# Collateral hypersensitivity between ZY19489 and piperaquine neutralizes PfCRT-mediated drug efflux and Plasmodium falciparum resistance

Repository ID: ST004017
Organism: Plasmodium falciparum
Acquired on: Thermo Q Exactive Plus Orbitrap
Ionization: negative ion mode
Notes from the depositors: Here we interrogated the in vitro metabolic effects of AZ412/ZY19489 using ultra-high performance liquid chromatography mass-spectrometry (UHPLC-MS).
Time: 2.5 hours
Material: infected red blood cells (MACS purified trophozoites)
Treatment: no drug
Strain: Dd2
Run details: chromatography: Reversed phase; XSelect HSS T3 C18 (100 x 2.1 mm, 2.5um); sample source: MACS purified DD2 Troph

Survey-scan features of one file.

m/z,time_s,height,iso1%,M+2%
529.014,1065,3.0e5,21,-
435.053,1065,9.2e4,21,-
264.034,1065,9.1e4,-,-
318.154,1066,4.2e5,12,-
317.158,1066,2.0e5,11,24
334.150,1066,1.5e5,12,-
455.277,1066,9.7e4,23,-
294.133,1066,7.7e4,-,-
333.153,1066,7.4e4,-,-
439.282,1067,2.2e5,24,-
253.156,1068,1.1e5,12,-
356.208,1069,2.6e5,18,-
266.213,1069,1.1e5,17,-
328.250,1069,7.4e4,21,-
276.029,1070,1.1e5,-,-
352.248,1070,7.1e4,21,-
332.262,1070,2.3e5,17,9
376.269,1070,9.5e4,-,-
281.224,1070,6.7e4,22,-
260.151,1071,4.7e5,12,-
286.130,1071,1.4e5,14,-
338.271,1072,3.3e5,20,-
700.314,1072,7.3e4,37,-
282.244,1073,2.9e5,21,-
261.135,1073,4.1e5,14,-
302.161,1073,1.1e5,-,-
279.019,1073,9.6e4,-,-
551.061,1073,8.5e4,-,-
338.023,1073,7.7e4,-,-
530.174,1074,5.6e5,22,34
509.287,1074,3.4e5,26,-
282.135,1074,3.2e5,15,-
368.150,1074,2.0e5,-,-
367.154,1074,1.4e5,-,-
441.334,1075,4.5e5,24,-
385.272,1075,2.6e5,-,-
370.146,1075,1.9e5,-,-
481.293,1075,1.4e5,30,-
502.179,1075,1.4e5,-,-
539.334,1075,1.0e5,-,-
497.287,1075,9.4e4,-,-
555.330,1075,7.7e4,-,-
553.350,1075,7.4e4,-,-
513.318,1075,7.0e4,-,-
453.279,1075,6.9e4,-,-
288.163,1075,2.0e5,-,-
369.150,1075,1.2e5,-,-
466.329,1075,8.6e4,-,-
427.282,1075,7.0e4,-,-
270.135,1076,5.1e5,15,-
473.324,1076,2.9e5,29,-
400.235,1076,2.8e5,-,-
278.117,1076,2.2e5,17,32
467.277,1076,1.7e5,22,-
345.189,1076,1.6e5,-,-
294.133,1076,1.2e5,-,-
402.177,1076,1.1e5,-,-
507.289,1076,7.6e4,-,-
541.350,1076,7.0e4,-,-
359.166,1076,6.6e5,9,13
403.173,1076,4.3e5,8,7
330.177,1076,4.3e5,-,-
404.169,1076,4.1e5,8,8
424.092,1076,4.1e5,13,-
346.185,1076,3.4e5,13,-
439.319,1076,2.7e5,-,-
566.455,1076,2.5e5,31,-
450.298,1076,2.2e5,24,-
290.158,1076,2.0e5,14,-
439.282,1076,2.0e5,25,-
413.299,1076,2.0e5,-,-
610.319,1076,1.9e5,-,-
386.256,1076,1.9e5,19,-
611.314,1076,1.9e5,30,-
509.324,1076,1.7e5,27,-
399.251,1076,1.7e5,21,-
374.178,1076,1.7e5,-,-
523.339,1076,1.6e5,34,-
467.313,1076,1.5e5,23,-
522.355,1076,1.5e5,36,-
358.170,1076,1.5e5,-,-
373.181,1076,1.5e5,-,-
324.122,1076,1.4e5,-,-
483.308,1076,1.4e5,21,-
511.339,1076,1.4e5,25,-
336.161,1076,1.4e5,19,44
494.324,1076,1.3e5,-,-
471.344,1076,1.3e5,24,-
454.328,1076,1.2e5,20,-
459.308,1076,1.2e5,-,-
567.307,1076,1.1e5,-,-
484.340,1076,1.1e5,43,-
468.345,1076,1.0e5,28,-
520.292,1076,9.8e4,-,-
262.122,1076,9.2e4,-,-
566.311,1076,8.9e4,-,-
609.323,1076,8.7e4,-,-
429.279,1076,8.3e4,27,-
386.219,1076,8.2e4,-,-
540.366,1076,8.2e4,-,-
412.213,1076,7.4e4,-,-
386.275,1076,7.1e4,-,-
724.414,1076,7.0e4,-,-
524.371,1076,6.9e4,-,-
485.324,1076,6.7e4,-,-
527.407,1077,2.5e5,24,-
322.133,1077,1.6e5,-,-
509.360,1077,7.2e4,-,-
256.119,1078,3.0e5,13,-
495.309,1078,6.9e4,-,-
423.288,1078,2.5e5,-,-
636.497,1078,1.6e5,41,-
526.387,1078,9.3e4,30,-
307.239,1078,8.5e4,-,-
471.308,1079,1.7e5,23,-
257.151,1079,8.8e4,-,-
294.244,1079,8.4e4,-,-
409.344,1079,7.7e4,-,-
612.655,1079,7.7e4,79,-
442.207,1080,7.4e4,-,-
290.198,1080,7.1e4,-,-
469.365,1080,1.7e5,27,-
296.260,1080,1.3e5,23,-
370.223,1080,1.1e5,-,-
465.298,1080,8.7e4,-,-
497.324,1080,7.3e4,-,-
507.345,1081,2.9e5,27,-
306.193,1081,1.1e5,-,-
273.171,1081,6.7e4,-,-
275.075,1082,1.2e5,-,-
403.297,1082,8.7e4,33,-
254.104,1082,8.5e4,-,-
398.032,1083,3.4e5,9,-
328.177,1083,1.3e5,19,-
356.281,1083,8.9e4,-,-
316.169,1083,8.1e4,28,34
308.128,1084,5.9e5,14,33
284.151,1084,1.8e5,16,-
321.154,1084,1.4e5,-,-
335.147,1084,1.2e5,-,-
286.130,1084,1.2e5,-,-
488.288,1084,9.1e4,23,-
318.156,1084,8.7e4,-,-
276.182,1084,6.8e4,-,-
385.308,1084,6.3e5,22,-
264.161,1084,3.2e5,17,-
347.181,1084,1.0e5,-,-
320.158,1084,6.8e4,-,-
324.182,1085,2.1e5,18,-
361.264,1085,6.7e4,-,-
293.115,1085,2.0e5,16,-
271.131,1085,1.0e5,-,-
252.088,1087,1.8e5,12,-
284.115,1087,1.0e5,-,-
293.140,1088,2.6e5,15,-
509.361,1088,1.9e5,26,-
318.185,1088,1.9e5,19,32
310.239,1088,1.5e5,19,-
342.193,1089,1.5e5,19,-
300.146,1089,1.0e5,-,-
340.250,1090,1.0e5,20,-
343.261,1090,4.3e5,-,-
299.271,1090,3.3e5,19,-
282.244,1090,2.5e5,20,-
345.276,1090,1.3e5,-,-
354.285,1091,1.2e5,-,-
427.318,1091,9.9e4,-,-
405.283,1092,5.4e5,15,36
301.214,1092,2.7e5,16,-
291.172,1092,9.5e4,-,-
344.264,1092,8.4e4,-,-
382.258,1092,8.3e4,-,-
328.286,1092,8.2e4,-,-
404.287,1092,7.3e4,-,-
254.104,1093,9.2e4,-,-
326.234,1094,1.8e5,23,-
517.422,1094,1.3e5,32,-
366.263,1095,5.9e5,20,6
316.177,1095,3.9e5,15,-
267.180,1095,2.7e5,-,-
380.248,1095,2.3e5,16,-
511.412,1095,1.9e5,40,-
370.224,1095,1.9e5,22,-
388.292,1095,1.6e5,-,-
567.475,1095,1.4e5,34,-
541.423,1095,1.2e5,31,-
418.277,1095,1.2e5,-,-
529.423,1095,1.1e5,-,-
269.151,1095,9.5e4,-,-
584.538,1095,9.3e4,41,-
350.269,1095,7.9e4,-,-
352.247,1095,7.4e4,-,-
462.284,1095,7.3e4,-,-
583.470,1095,7.3e4,-,-
461.287,1095,7.3e4,-,-
252.197,1095,7.0e4,-,-
499.449,1095,7.0e4,-,-
301.177,1095,6.9e4,-,-
526.459,1095,6.7e4,-,-
351.266,1095,5.3e5,22,-
443.386,1095,2.7e5,27,-
317.208,1095,2.6e5,17,-
404.227,1095,1.9e5,-,-
591.509,1095,1.8e5,42,-
360.240,1095,1.8e5,19,-
404.300,1095,1.8e5,22,16
285.259,1095,1.6e5,-,-
355.261,1095,1.5e5,-,-
543.438,1095,1.5e5,28,-
527.407,1095,1.3e5,23,-
344.281,1095,1.2e5,-,-
319.138,1095,1.2e5,-,-
542.454,1095,1.2e5,31,-
457.365,1095,1.1e5,-,-
417.280,1095,9.5e4,-,-
403.304,1095,9.4e4,-,-
581.454,1095,8.1e4,-,-
330.265,1095,8.0e4,-,-
285.254,1095,7.5e4,-,-
314.270,1095,7.2e4,-,-
332.208,1095,7.0e4,-,-
351.034,1096,1.5e5,-,-
318.192,1096,1.2e5,-,-
458.349,1096,8.9e4,-,-
597.413,1096,8.0e4,-,-
432.219,1096,7.6e4,-,-
527.443,1096,2.4e5,32,-
321.154,1096,1.1e5,-,-
403.231,1096,9.7e4,-,-
284.211,1096,8.4e4,-,-
428.313,1097,3.5e5,24,-
541.350,1097,2.7e5,35,-
522.355,1097,1.8e5,32,-
257.187,1097,1.7e5,-,-
541.386,1097,1.3e5,33,-
508.412,1097,1.3e5,34,-
439.282,1097,8.4e4,-,-
278.154,1097,8.1e4,-,-
339.182,1097,7.9e4,-,-
284.311,1097,7.9e4,-,-
431.223,1097,6.7e4,-,-
347.168,1097,5.5e5,10,27
348.201,1097,5.2e5,12,-
485.324,1097,4.5e5,26,-
353.049,1097,4.0e5,20,-
497.433,1097,2.8e5,31,-
347.205,1097,2.4e5,-,-
466.329,1097,2.4e5,30,-
447.298,1097,2.2e5,22,-
485.288,1097,1.7e5,31,-
284.227,1097,1.6e5,-,-
376.157,1097,1.5e5,-,-
485.360,1097,1.3e5,29,-
375.161,1097,1.2e5,-,-
553.459,1097,1.0e5,-,-
327.193,1097,9.5e4,-,-
255.124,1097,9.3e4,-,-
259.122,1097,8.6e4,-,-
346.172,1097,7.7e4,-,-
357.162,1097,7.6e4,-,-
419.168,1097,7.2e4,-,-
471.308,1098,1.3e5,29,-
471.344,1098,1.3e5,26,-
484.304,1100,2.2e5,20,-
565.459,1100,1.6e5,38,-
295.155,1100,1.1e5,-,-
286.202,1100,1.0e5,-,-
465.309,1100,9.4e4,26,-
383.256,1100,8.5e4,-,-
453.371,1100,7.5e4,-,-
399.174,1100,6.8e4,-,-
347.181,1101,1.8e5,-,-
329.170,1101,1.1e5,-,-
316.169,1101,9.3e4,-,-
610.192,1102,8.5e4,55,-
297.182,1103,1.4e5,-,-
299.234,1103,1.1e5,-,-
316.213,1104,3.6e5,17,-
287.198,1104,1.4e5,-,-
323.162,1104,7.2e4,-,-
308.149,1105,6.8e5,-,-
450.299,1105,6.5e5,24,-
298.943,1105,6.2e5,-,-
468.309,1105,5.7e5,29,-
480.345,1105,2.9e5,28,-
330.177,1105,2.6e5,-,-
539.335,1105,1.6e5,26,-
457.329,1105,1.6e5,24,-
284.269,1105,1.2e5,-,-
256.229,1105,1.1e5,-,-
261.171,1105,7.5e4,-,-
387.324,1105,7.2e4,-,-
295.175,1105,7.1e4,-,-
400.271,1105,7.0e4,-,-
455.313,1105,6.8e5,24,16
525.355,1105,6.3e5,26,-
359.166,1105,4.5e5,12,16
284.151,1105,4.4e5,15,-
507.345,1105,3.6e5,28,-
403.173,1105,2.8e5,13,-
404.169,1105,2.7e5,-,-
424.092,1105,2.7e5,14,-
540.366,1105,2.3e5,30,-
485.341,1105,2.1e5,28,-
473.324,1105,2.0e5,28,-
511.340,1105,1.6e5,29,-
499.303,1105,1.4e5,-,-
529.349,1105,1.4e5,-,-
282.136,1105,1.3e5,-,-
527.371,1105,1.2e5,-,-
533.394,1105,1.2e5,28,-
611.314,1105,1.1e5,-,-
484.339,1105,1.1e5,-,-
497.324,1105,1.1e5,25,-
452.314,1105,1.1e5,-,-
324.122,1105,1.0e5,-,-
481.293,1105,9.8e4,-,-
330.172,1105,8.7e4,-,-
513.355,1105,7.8e4,-,-
415.210,1105,7.3e4,-,-
454.329,1105,7.2e4,-,-
566.454,1105,7.1e4,-,-
336.161,1105,7.1e4,-,-
262.122,1105,6.9e4,-,-
286.130,1105,6.8e4,-,-
510.355,1105,6.7e4,-,-
360.162,1106,6.0e5,12,8
456.309,1106,4.4e5,24,-
523.340,1106,3.1e5,31,-
449.303,1106,3.0e5,25,51
469.293,1106,2.5e5,24,-
524.371,1106,1.7e5,34,-
427.355,1106,1.2e5,-,-
493.329,1106,1.1e5,-,-
511.412,1106,1.1e5,-,-
386.256,1106,9.9e4,-,-
552.402,1106,8.9e4,-,-
513.283,1106,8.8e4,-,-
495.309,1106,8.2e4,-,-
485.324,1106,2.0e5,26,-
509.360,1106,1.8e5,25,-
470.324,1106,1.7e5,28,-
610.319,1106,1.2e5,-,-
526.387,1106,1.1e5,34,-
358.170,1106,1.0e5,-,-
482.361,1106,1.0e5,-,-
399.360,1106,8.9e4,-,-
553.350,1106,8.9e4,-,-
508.340,1106,7.9e4,-,-
483.308,1106,6.9e4,-,-
565.423,1106,6.8e4,-,-
452.267,1107,5.4e5,25,-
338.271,1107,5.1e5,21,-
434.303,1107,3.5e5,23,-
374.178,1107,1.6e5,-,-
400.235,1107,1.5e5,-,-
537.355,1107,1.4e5,-,-
373.181,1107,1.2e5,-,-
509.324,1107,1.2e5,-,-
309.152,1107,1.1e5,-,-
402.177,1107,1.0e5,-,-
538.350,1107,9.2e4,-,-
512.371,1107,8.3e4,-,-
495.345,1107,4.1e5,28,-
538.387,1108,1.2e5,30,-
267.172,1109,2.2e5,-,-
303.193,1109,9.9e4,-,-
364.196,1109,1.7e5,-,-
489.296,1109,1.3e5,-,-
340.177,1109,1.1e5,-,-
364.160,1109,1.1e5,-,-
363.200,1109,8.7e4,-,-
352.286,1109,7.7e4,-,-
356.187,1109,7.4e4,-,-
527.444,1109,7.1e4,-,-
483.345,1110,2.5e5,23,-
481.329,1110,2.1e5,28,-
322.164,1110,1.2e5,-,-
466.282,1110,8.0e4,-,-
260.187,1110,8.6e4,-,-
555.330,1111,1.2e5,-,-
555.366,1111,8.4e4,-,-
345.189,1112,5.4e5,11,31
441.334,1112,3.8e5,26,-
455.350,1112,2.6e5,23,-
356.281,1112,1.5e5,31,-
539.371,1112,1.3e5,-,-
430.204,1112,8.8e4,-,-
324.255,1112,7.2e4,-,-
429.208,1112,7.0e4,-,-
402.212,1112,5.0e5,18,-
369.277,1112,2.7e5,19,-
453.444,1112,2.4e5,28,-
328.178,1112,2.3e5,19,-
401.216,1112,2.3e5,-,-
260.151,1112,2.0e5,-,-
328.286,1112,2.0e5,23,-
593.382,1112,2.0e5,31,-
252.125,1112,2.0e5,-,-
301.214,1112,1.9e5,-,-
